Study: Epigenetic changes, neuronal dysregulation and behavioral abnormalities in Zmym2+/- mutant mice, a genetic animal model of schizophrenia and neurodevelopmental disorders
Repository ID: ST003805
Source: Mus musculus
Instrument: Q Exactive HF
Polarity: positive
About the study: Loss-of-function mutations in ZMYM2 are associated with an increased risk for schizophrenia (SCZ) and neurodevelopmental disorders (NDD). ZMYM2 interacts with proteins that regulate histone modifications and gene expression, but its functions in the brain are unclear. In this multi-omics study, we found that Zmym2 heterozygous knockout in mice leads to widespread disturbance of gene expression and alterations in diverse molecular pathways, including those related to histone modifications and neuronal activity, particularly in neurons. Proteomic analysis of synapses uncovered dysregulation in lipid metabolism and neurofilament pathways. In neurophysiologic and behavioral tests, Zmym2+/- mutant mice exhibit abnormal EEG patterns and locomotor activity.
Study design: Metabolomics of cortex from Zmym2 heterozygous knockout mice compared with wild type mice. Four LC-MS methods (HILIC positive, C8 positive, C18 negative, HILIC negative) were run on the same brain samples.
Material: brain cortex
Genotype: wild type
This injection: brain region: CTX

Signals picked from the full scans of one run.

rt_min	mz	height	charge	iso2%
0.42	145.170	6.4e6	-	-
0.42	141.959	5.4e6	1	7
0.42	132.077	3.9e6	1	-
0.42	148.060	3.8e6	1	-
0.43	214.090	5.0e7	-	-
0.44	74.097	3.1e7	1	-
0.45	74.096	3.3e7	1	-
0.45	145.170	1.3e7	1	1
0.45	100.112	7.8e6	1	-
0.45	173.201	4.2e6	1	1
0.45	100.112	7.0e6	1	-
0.46	74.097	3.2e7	1	-
0.46	145.170	1.1e7	1	-
0.47	74.097	2.9e7	-	-
0.49	74.097	2.9e7	-	-
0.49	100.112	3.9e6	-	-
0.50	74.097	2.4e7	-	-
0.54	74.097	1.1e7	-	-
0.56	74.097	1.1e7	-	-
0.57	74.096	1.1e7	-	-
0.57	74.096	1.1e7	-	-
0.60	74.096	1.1e7	-	-
0.64	74.097	9.3e6	1	-
0.65	74.097	9.4e6	-	-
0.67	74.097	9.1e6	-	-
0.68	74.097	9.5e6	-	-
0.71	74.097	1.1e7	-	-
0.74	74.097	1.2e7	-	-
0.77	74.096	1.1e7	-	-
0.78	124.087	3.9e6	-	-
0.80	74.097	1.0e7	-	-
0.81	74.097	1.0e7	-	-
0.82	124.087	4.2e6	-	-
0.87	74.096	9.3e6	-	-
0.90	74.097	9.5e6	-	-
0.90	124.087	4.7e6	-	-
0.92	74.097	8.5e6	1	-
0.93	74.097	9.2e6	1	-
0.95	124.087	4.8e6	-	-
0.96	214.090	5.4e6	-	-
0.96	124.087	5.0e6	-	-
0.97	74.097	8.8e6	-	-
0.98	74.097	8.1e6	-	-
1.01	74.097	8.1e6	-	-
1.01	124.087	5.0e6	1	-
1.02	74.097	8.4e6	-	-
1.04	74.097	8.6e6	1	-
1.07	74.097	7.3e6	1	-
1.08	74.097	7.2e6	1	-
1.08	124.087	5.1e6	-	-
1.10	74.097	7.1e6	1	-
1.12	214.090	5.3e6	-	-
1.13	74.097	7.5e6	-	-
1.16	74.097	6.8e6	-	-
1.16	124.087	5.3e6	-	-
1.16	214.090	5.4e6	-	-
1.17	74.097	6.6e6	-	-
1.18	124.087	5.3e6	1	4
1.19	124.087	5.4e6	-	-
1.25	124.087	5.9e6	-	-
1.25	214.090	5.4e6	-	-
1.25	74.097	3.7e6	-	-
1.30	214.090	5.9e6	-	-
1.35	124.087	6.5e6	-	-
1.38	124.087	6.5e6	-	-
1.41	124.087	6.7e6	-	-
1.43	124.087	6.7e6	-	-
1.47	124.087	7.0e6	1	5
1.50	124.087	7.0e6	-	-
1.51	214.090	5.6e6	-	-
1.54	124.087	6.7e6	-	-
1.55	214.090	5.6e6	-	-
1.56	124.087	6.7e6	-	-
1.56	197.081	3.6e6	1	1
1.60	124.087	6.5e6	-	-
1.61	663.454	6.2e6	1	11
1.61	124.087	6.1e6	-	-
1.61	662.572	4.3e6	1	10
1.62	214.090	5.4e6	-	-
1.64	214.090	5.4e6	-	-
1.64	124.087	6.7e6	-	-
1.67	124.087	6.5e6	1	-
1.69	124.087	6.0e6	-	-
1.69	214.090	5.3e6	-	-
1.73	124.087	6.2e6	-	-
1.75	214.090	6.1e6	-	-
1.77	371.358	1.3e7	-	-
1.77	214.090	6.0e6	-	-
1.79	369.351	3.2e8	1	-
1.79	485.290	1.5e7	1	5
1.80	502.317	2.3e7	1	5
1.80	530.348	6.1e6	1	7
1.82	124.087	4.8e6	-	-
1.84	214.090	5.5e6	-	-
1.84	385.346	1.4e7	1	4
1.84	367.336	9.0e6	1	-
1.84	124.087	5.2e6	-	-
1.86	124.087	5.9e6	-	-
1.88	564.535	9.9e7	1	-
1.88	546.525	3.4e7	1	3
